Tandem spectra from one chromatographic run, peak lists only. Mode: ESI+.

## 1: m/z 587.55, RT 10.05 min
587.55 100
226.95 27
135.00 20
542.79 20
315.98 19
244.95 19
403.82 18
400.92 17
249.16 17
467.38 16
329.24 16
215.13 16
244.92 16
244.98 15

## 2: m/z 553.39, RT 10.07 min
551.64 100
313.18 94
553.39 45
550.63 35
551.37 33
158.97 22
263.21 21
264.21 21
145.97 20
262.12 18
322.91 18
298.35 18
340.87 18
241.14 17

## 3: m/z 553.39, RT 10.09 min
550.63 100
551.64 93
313.18 83
553.40 64
551.35 50
314.18 47
216.93 42
553.64 39
282.95 39
330.89 38
384.87 38
150.12 37
272.22 37
349.17 36

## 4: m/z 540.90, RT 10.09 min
200.96 100
135.00 69
537.61 41
538.58 41
147.10 37
123.04 31
538.59 31
538.61 28
367.19 27
129.99 27
107.96 26
173.08 25
348.89 25
218.13 25

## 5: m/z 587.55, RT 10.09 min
587.56 100
158.97 15
523.27 14
237.97 13
476.87 11
136.98 10
247.02 9
587.65 9
336.93 9
115.07 8
179.11 8
267.15 8
521.08 8
585.88 8

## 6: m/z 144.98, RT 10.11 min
103.96 100
131.97 71
121.97 69
105.95 38
132.23 35
107.09 32
135.10 32
123.96 31
145.08 31
122.05 20
112.43 19
124.06 17
132.08 16
129.70 14

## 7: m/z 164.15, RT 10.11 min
135.11 100
134.10 88
120.08 31
149.12 29
136.11 23
121.09 21
148.11 14
148.41 11
147.09 10
137.11 10
114.32 9
131.07 9
106.07 9
164.14 9

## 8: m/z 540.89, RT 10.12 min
200.95 100
158.97 19
324.87 17
538.59 15
135.00 14
129.99 13
226.95 13
94.03 13
283.12 12
538.52 12
168.18 12
160.96 12
254.28 12
282.28 11

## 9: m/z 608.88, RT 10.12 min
200.95 100
336.93 36
135.01 25
265.96 19
175.96 19
158.96 18
226.96 18
608.74 17
295.29 15
129.99 14
179.07 13
181.09 13
306.15 12
136.00 12

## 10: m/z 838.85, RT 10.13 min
226.95 100
362.93 93
430.92 68
498.91 65
768.60 54
838.64 36
363.94 32
769.60 31
200.96 28
294.94 22
375.72 20
184.07 19
173.08 19
135.00 18

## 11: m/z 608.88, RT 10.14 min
200.95 100
270.98 57
226.96 57
265.96 46
268.94 31
452.32 29
398.88 26
129.99 25
420.86 25
261.10 25
557.83 24
201.95 24
283.27 24
310.93 24

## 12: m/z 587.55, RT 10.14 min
587.55 100
587.42 16
367.13 16
297.11 15
585.57 15
150.13 14
488.39 14
467.83 13
226.95 13
300.88 13
397.22 13
227.96 12
375.26 12
383.03 12

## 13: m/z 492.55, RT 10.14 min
492.55 100
240.93 30
490.54 26
285.04 18
220.93 17
492.89 15
330.88 15
128.95 14
308.90 14
453.33 14
357.11 13
492.31 13
254.28 13
219.06 13

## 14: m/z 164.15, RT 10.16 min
135.11 100
134.10 72
107.07 33
149.13 28
120.08 24
136.11 16
105.06 15
150.12 15
135.14 14
148.11 13
162.13 13
119.07 12
106.06 12
121.09 12

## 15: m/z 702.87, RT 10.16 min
226.95 100
158.96 22
430.92 20
294.94 19
362.93 16
184.08 15
530.81 9
123.11 8
172.95 8
185.08 8
227.12 8
322.89 8
228.95 8
523.53 7

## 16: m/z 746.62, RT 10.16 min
566.56 100
336.92 90
584.56 77
200.96 56
300.29 53
585.59 44
567.56 32
404.92 30
301.30 26
585.56 24
282.28 23
319.30 23
548.54 23
226.96 22

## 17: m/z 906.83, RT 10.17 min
430.92 100
226.95 91
498.90 88
362.92 79
768.60 71
770.60 39
294.94 31
769.61 31
770.52 30
799.82 28
265.97 28
587.84 27
770.91 27
820.79 26

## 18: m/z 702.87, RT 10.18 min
226.95 100
294.94 29
362.93 25
184.08 24
430.92 15
227.95 11
200.96 11
364.26 10
158.97 9
337.27 9
569.80 8
685.53 7
525.77 7
95.09 7

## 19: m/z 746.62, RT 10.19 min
584.56 100
336.93 99
566.55 99
226.95 91
567.56 66
404.93 62
184.08 51
282.28 48
318.30 43
158.97 43
585.57 38
200.96 34
228.96 29
294.94 28

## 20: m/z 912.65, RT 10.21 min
912.65 100
226.95 29
753.78 28
270.97 27
739.75 26
769.31 26
759.63 25
336.93 23
910.67 23
371.08 22
381.31 22
555.08 22
674.47 22
708.93 21

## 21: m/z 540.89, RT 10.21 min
200.95 100
135.00 48
538.59 38
197.98 34
158.97 27
538.29 23
253.15 20
539.35 19
226.95 19
159.97 19
230.22 18
266.97 18
537.59 18
270.99 18

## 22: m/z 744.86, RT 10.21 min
200.95 100
336.92 74
226.95 72
184.08 53
294.94 42
270.98 34
481.54 32
362.93 32
744.47 29
599.86 28
129.99 28
421.25 26
404.93 26
744.69 24

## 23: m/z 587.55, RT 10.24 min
587.55 100
587.60 26
158.97 17
200.95 17
467.36 16
244.98 15
369.20 15
371.17 15
362.35 14
381.30 14
480.85 14
325.18 13
587.33 12
519.27 12

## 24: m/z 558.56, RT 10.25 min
558.56 100
216.92 54
158.97 33
240.92 33
513.62 28
200.96 26
123.12 23
282.91 23
160.97 23
298.92 22
322.88 21
318.94 20
491.24 20
558.37 20

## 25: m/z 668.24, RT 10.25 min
226.95 100
532.47 56
530.86 22
665.43 21
217.13 21
621.81 20
136.12 20
381.30 19
529.42 19
271.01 18
406.95 18
556.75 18
357.17 18
394.91 17

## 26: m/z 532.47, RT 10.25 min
532.48 100
205.07 17
469.38 17
158.97 17
200.96 14
226.95 14
327.14 14
268.13 13
123.12 12
150.14 12
190.93 11
269.01 10
312.89 10
473.40 10

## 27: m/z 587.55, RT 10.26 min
587.56 100
226.95 30
449.40 28
153.06 19
189.95 19
584.90 18
255.08 17
381.31 17
200.96 16
343.22 15
158.97 14
403.85 14
544.35 14
584.27 13

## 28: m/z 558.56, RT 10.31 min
558.56 100
226.96 33
216.93 28
558.50 27
308.91 23
348.90 19
200.95 19
328.88 18
558.35 16
330.88 16
352.97 16
502.31 15
357.14 15
218.04 14

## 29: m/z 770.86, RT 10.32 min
226.95 100
430.91 82
362.93 65
703.46 58
704.46 37
158.97 28
705.47 24
135.01 22
294.94 20
498.90 20
200.96 19
612.43 19
364.94 19
530.83 19

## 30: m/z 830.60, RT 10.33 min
150.13 100
216.92 17
226.95 14
151.13 14
158.97 10
274.77 7
340.91 7
135.11 6
821.74 6
489.31 6
493.11 6
439.21 6
747.29 6
265.98 6

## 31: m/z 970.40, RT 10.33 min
703.46 100
830.83 81
566.89 77
859.22 68
285.20 65
558.91 56
226.96 56
288.18 53
198.08 52
594.97 51
634.90 51
799.96 46
676.44 45
880.68 45

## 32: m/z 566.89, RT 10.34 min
226.95 100
158.97 51
294.94 12
90.98 12
299.03 8
300.31 6
314.89 6
469.35 6
279.14 6
200.95 6
142.91 6
319.88 6
477.33 6
205.09 6

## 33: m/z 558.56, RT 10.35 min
558.49 100
226.96 40
308.91 39
558.57 36
200.96 31
216.92 26
158.97 24
312.88 24
218.92 22
512.85 15
332.90 15
248.98 14
380.88 14
286.94 13

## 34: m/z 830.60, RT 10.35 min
150.13 100
226.95 38
227.95 23
151.13 21
184.07 21
744.06 16
646.75 16
149.76 16
108.69 15
242.93 15
362.93 15
430.91 15
629.27 15
284.92 14

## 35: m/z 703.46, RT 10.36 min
226.95 100
703.46 74
362.93 41
184.08 24
158.96 21
227.95 13
667.24 11
294.94 11
430.92 10
249.16 10
700.44 9
338.28 9
666.99 9
432.92 8

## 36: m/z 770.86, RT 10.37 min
226.95 100
362.93 51
430.92 38
184.08 26
158.97 24
709.50 20
658.81 16
270.98 15
768.60 14
150.12 14
638.33 14
686.80 13
433.07 13
120.97 13

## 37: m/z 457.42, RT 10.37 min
372.37 100
373.36 32
457.32 15
217.12 12
374.37 11
254.93 10
455.34 10
455.26 9
140.96 9
457.36 9
134.10 9
372.44 9
455.39 9
234.12 8

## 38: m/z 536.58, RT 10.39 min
536.58 100
262.26 30
129.99 24
536.66 23
158.96 20
265.96 16
132.99 15
245.12 15
197.97 15
230.04 14
198.96 13
128.95 12
200.95 12
263.27 12

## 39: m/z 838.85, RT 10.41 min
430.92 100
226.95 63
362.93 58
158.96 38
498.91 26
566.88 20
446.90 16
838.67 15
838.62 14
528.27 13
499.17 13
767.58 13
350.22 12
771.51 12

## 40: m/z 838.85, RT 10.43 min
362.93 100
430.92 79
226.95 77
766.60 17
294.94 16
716.75 16
227.96 13
406.96 12
242.93 12
228.95 11
431.94 11
459.91 11
586.92 11
566.92 10

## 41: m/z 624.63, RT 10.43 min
624.64 100
340.36 34
226.96 26
311.30 22
158.97 11
200.96 10
90.98 10
230.99 9
458.33 9
624.83 9
130.97 8
268.95 8
622.05 8
340.43 8

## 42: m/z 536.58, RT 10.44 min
536.59 100
197.98 19
158.97 18
534.55 12
202.97 12
240.92 11
237.25 11
419.71 11
250.26 10
135.00 10
264.26 10
280.27 10
282.27 10
267.28 10

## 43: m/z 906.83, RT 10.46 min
430.92 100
498.91 52
226.95 41
362.93 26
294.94 24
132.97 20
566.88 20
902.73 19
750.78 17
748.80 17
830.70 17
158.96 16
574.86 16
532.86 16

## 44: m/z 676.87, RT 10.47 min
200.95 100
265.97 61
226.95 57
184.07 40
158.96 40
336.92 38
609.81 25
401.86 23
472.91 23
379.23 22
150.13 21
557.50 21
127.08 21
169.05 21

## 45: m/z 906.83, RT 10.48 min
498.90 100
566.89 92
362.93 88
430.92 70
226.95 55
158.97 40
702.86 35
634.88 31
227.97 29
524.82 29
742.72 29
685.83 29
181.95 27
575.34 27

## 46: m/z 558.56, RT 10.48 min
558.57 100
226.95 77
158.97 56
216.92 55
308.91 46
558.51 34
264.25 32
310.90 28
332.89 28
318.31 26
280.26 26
473.36 24
419.18 24
207.14 23

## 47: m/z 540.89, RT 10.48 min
541.13 100
200.95 98
135.01 38
336.93 35
226.95 29
270.97 19
537.63 15
538.64 15
265.96 14
266.98 14
150.13 14
130.00 13
197.98 13
132.98 13

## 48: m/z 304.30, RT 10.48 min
172.11 100
304.31 100
92.06 98
212.24 95
188.11 81
213.24 79
241.17 76
275.15 76
220.09 72

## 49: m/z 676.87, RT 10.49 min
404.92 100
472.91 67
336.93 65
226.95 61
200.96 56
184.08 46
673.96 38
265.97 34
673.31 34
158.97 30
378.93 29
294.94 28
469.36 26
243.02 26

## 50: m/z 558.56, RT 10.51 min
558.56 100
226.95 37
216.92 34
158.97 32
241.92 25
265.28 24
264.27 23
558.50 23
289.17 23
556.35 22
288.89 20
308.90 20
123.12 19
282.27 19

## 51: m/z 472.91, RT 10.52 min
200.95 100
135.00 97
129.99 82
256.15 56
158.96 47
201.04 45
201.96 45
431.38 45
329.23 44
107.97 43
203.06 41
282.91 41
133.10 40
353.26 38

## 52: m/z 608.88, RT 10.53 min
200.95 100
226.95 27
270.98 27
336.93 24
201.96 22
158.97 19
282.32 19
431.92 18
466.87 17
373.31 17
123.12 16
237.11 16
379.06 16
475.11 16

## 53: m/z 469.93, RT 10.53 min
129.99 100
200.95 33
266.99 32
133.00 27
334.90 27
197.98 27
207.10 27
226.95 27
200.07 26
240.05 26
265.96 25
243.29 24
431.85 20
467.55 20

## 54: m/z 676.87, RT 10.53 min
200.96 100
336.93 54
226.95 46
404.92 22
265.97 21
268.95 19
270.98 17
436.87 17
135.01 16
184.08 16
516.92 15
434.38 14
515.90 14
123.04 14

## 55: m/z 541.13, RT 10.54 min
200.95 100
541.14 30
270.98 29
226.95 26
301.21 19
163.12 19
217.08 19
230.93 17
285.30 17
135.01 17
538.60 16
203.04 15
541.35 15
158.97 15

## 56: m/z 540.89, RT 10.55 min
200.95 100
226.96 49
158.96 46
135.00 43
129.99 35
105.07 33
538.59 33
541.12 33
265.96 30
240.27 27
282.31 26
271.11 26
538.54 25
303.89 24

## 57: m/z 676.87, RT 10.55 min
200.95 100
336.94 52
129.99 37
226.95 36
270.98 30
294.94 29
404.92 29
265.96 28
184.07 26
362.93 22
292.96 20
227.96 20
271.13 19
158.96 18

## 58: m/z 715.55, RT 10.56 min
647.56 100
648.58 59
226.95 42
556.83 34
242.92 32
398.88 29
649.59 24
576.49 24
420.91 22
612.90 22
649.48 22
135.00 21
245.94 20
532.93 19

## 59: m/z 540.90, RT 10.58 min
200.95 100
538.59 44
538.55 40
538.62 39
135.00 35
158.97 34
475.21 27
116.05 27
292.87 25
331.15 25
226.95 23
249.15 23
268.97 23
270.99 21

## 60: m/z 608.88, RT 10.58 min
200.95 100
158.97 35
336.94 32
226.95 29
270.98 17
309.33 16
370.88 15
399.88 15
475.01 15
135.01 15
239.97 14
265.96 14
383.32 14
268.97 14

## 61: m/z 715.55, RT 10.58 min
647.56 100
226.95 40
648.57 32
242.92 31
573.48 30
398.88 28
649.58 27
294.95 25
306.95 22
380.87 21
420.86 20
158.96 20
329.02 20
336.92 20

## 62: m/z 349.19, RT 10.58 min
349.19 100
108.08 21
182.09 21
347.19 19
184.08 15
279.16 15
306.21 14
225.13 13
250.41 13
257.04 12
215.25 11
263.16 10
258.14 6
153.68 3

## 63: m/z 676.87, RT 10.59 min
336.93 100
200.95 75
226.95 55
362.93 51
158.96 47
265.97 46
674.98 44
431.18 40
270.98 37
408.55 36
289.15 32
197.99 31
271.12 30
339.95 30

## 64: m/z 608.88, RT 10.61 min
200.96 100
226.96 51
336.93 36
265.97 31
270.98 27
358.14 25
285.03 24
225.12 20
158.96 20
201.17 19
532.47 19
382.13 19
283.26 18
203.38 18

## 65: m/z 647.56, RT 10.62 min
647.56 100
226.95 9
398.89 6
158.97 6
195.07 5
627.31 5
309.18 4
242.92 4
375.95 4
421.33 4
267.12 4
311.17 4
402.17 4
243.95 4

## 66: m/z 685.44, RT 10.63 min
685.44 100
404.91 35
226.96 33
685.54 30
362.94 30
685.61 25
648.37 21
265.14 20
356.20 20
137.06 19
345.18 19
615.83 19
281.94 18
450.29 17

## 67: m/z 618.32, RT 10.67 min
521.23 100
523.23 53
333.07 47
522.23 33
315.06 15
524.23 15
317.06 12
577.29 8
334.08 8
335.07 7
618.55 5
316.07 5
343.03 5
578.30 4

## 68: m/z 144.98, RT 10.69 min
121.97 100
131.96 98
123.97 64
133.96 62
103.96 52
105.96 49
105.05 32
135.11 24

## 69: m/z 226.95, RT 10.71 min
210.12 100
196.10 62
126.05 54
197.11 53
184.09 49
166.08 47
121.10 45
167.07 44
182.08 44
137.12 43
212.13 36
227.16 36
185.13 35
194.10 29

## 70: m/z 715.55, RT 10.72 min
647.56 100
648.57 33
649.57 17
329.25 12
650.57 7
242.93 7
255.93 5
227.96 5
122.95 5
226.95 5
147.10 5
254.16 5
174.93 5
382.31 5

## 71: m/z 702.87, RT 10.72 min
226.95 100
362.93 26
294.94 20
158.97 16
184.07 14
227.96 11
430.92 10
337.28 9
560.52 9
500.92 8
135.00 8
647.56 8
702.52 8
287.22 7

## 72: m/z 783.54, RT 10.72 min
647.57 100
648.57 40
226.95 21
265.66 10
647.66 10
270.98 10
362.92 10
601.59 9
132.99 9
649.56 9
534.87 8
612.94 8
336.93 8
157.08 8

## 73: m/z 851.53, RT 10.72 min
226.95 100
158.97 57
647.56 24
446.90 24
150.13 20
447.92 19
602.84 19
309.03 19
159.98 17
515.90 16
534.85 16
398.88 14
175.04 14
200.95 14

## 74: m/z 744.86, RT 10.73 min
336.92 100
200.95 94
226.96 92
430.91 72
150.14 64
408.12 63
647.56 63
120.98 60
333.95 60
362.92 60
472.91 60
404.91 57
294.94 56
608.89 56

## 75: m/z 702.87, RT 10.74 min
226.95 100
158.97 22
362.93 20
294.94 19
227.96 9
430.92 9
184.08 7
209.09 6
361.85 6
216.95 6
496.93 5
227.01 5
368.24 5
174.94 5

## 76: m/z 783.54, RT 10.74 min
647.56 100
648.57 37
534.84 18
158.96 16
780.55 16
649.57 14
184.08 14
130.99 13
310.00 12
270.98 12
211.96 12
538.19 12
433.09 11
647.05 11

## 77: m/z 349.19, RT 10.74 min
349.19 100
194.19 17
213.03 16
320.14 14
144.93 14
211.20 14
164.94 13
349.27 12
349.55 6
289.60 5

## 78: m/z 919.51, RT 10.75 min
226.96 100
158.96 26
294.94 15
647.57 12
430.92 11
648.55 10
513.95 10
626.78 9
387.96 9
515.92 8
743.90 8
153.06 8
434.89 8
674.81 8

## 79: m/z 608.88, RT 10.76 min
200.95 100
336.93 26
135.01 21
270.99 21
265.96 20
226.96 20
129.99 17
282.32 15
294.93 14
267.28 14
230.94 14
237.01 14
365.19 14
389.19 13

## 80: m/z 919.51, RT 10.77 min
226.95 100
158.96 16
294.94 12
498.90 9
472.92 8
579.91 8
647.58 7
512.96 6
309.97 6
561.10 6
648.58 6
530.87 5
450.89 5
677.97 5

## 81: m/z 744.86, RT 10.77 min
200.95 100
265.97 84
226.96 69
336.93 63
404.91 47
197.98 28
430.91 28
434.18 27
573.99 26
458.84 24
480.56 23
101.08 23
201.96 23
268.97 22

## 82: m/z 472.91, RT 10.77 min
135.01 100
158.97 62
226.95 58
386.80 53
173.12 53
263.90 52
116.05 51
200.95 51
203.10 50
312.88 49
472.62 48
270.99 47
470.49 47
471.34 42

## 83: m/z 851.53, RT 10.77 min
226.95 100
158.97 39
647.56 22
780.56 21
378.91 15
310.94 14
164.92 14
715.70 14
848.80 13
602.83 13
646.85 12
742.78 12
847.85 12
438.19 12

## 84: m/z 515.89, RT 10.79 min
158.97 100
135.00 68
183.06 47
243.95 45
311.11 42
159.97 41
282.91 36
197.98 35
229.04 33
515.51 31
174.98 30
284.27 29
322.87 29
506.86 29

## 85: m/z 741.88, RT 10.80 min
265.97 100
200.96 55
226.95 48
404.92 48
362.93 41
132.11 35
731.84 34
738.76 33
158.96 32
401.94 32
739.68 32
183.09 32
201.96 31
242.93 31

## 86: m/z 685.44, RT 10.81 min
685.44 100
158.97 52
510.90 30
683.37 29
226.95 27
501.38 27
129.99 27
685.62 27
481.32 26
150.13 25
200.95 24
210.95 24
216.92 24
401.26 24

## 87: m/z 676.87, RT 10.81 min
200.95 100
336.93 53
226.95 46
184.08 44
265.96 41
158.97 39
270.98 38
150.13 23
270.00 22
176.07 21
328.10 21
266.98 20
338.97 19
494.57 19

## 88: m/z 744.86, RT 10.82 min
336.93 100
200.95 64
404.92 53
226.96 46
105.07 45
625.83 45
158.96 41
472.91 39
362.93 37
203.99 36
268.96 34
228.96 29
494.58 29
538.85 29

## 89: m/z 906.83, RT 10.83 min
430.92 100
226.96 85
498.91 81
362.93 77
494.57 55
434.89 38
242.92 38
634.87 37
702.31 37
566.90 36
326.06 35
363.93 33
131.12 32
725.78 31

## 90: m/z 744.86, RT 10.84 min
226.95 100
336.93 52
270.98 51
200.95 51
540.91 44
222.15 34
402.95 33
338.96 33
355.36 31
459.41 31
266.96 30
468.88 28
212.97 27
469.93 26

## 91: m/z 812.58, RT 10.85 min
150.13 100
226.95 72
404.93 50
430.92 35
608.86 33
401.95 30
494.56 26
151.13 24
336.93 23
362.92 23
200.96 23
265.96 22
647.56 22
152.13 20

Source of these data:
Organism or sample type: Homo sapiens
Instrument: maXis
Preparation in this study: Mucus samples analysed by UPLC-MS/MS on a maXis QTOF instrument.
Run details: material: sinus mucus
Project: CF sinusitis samples
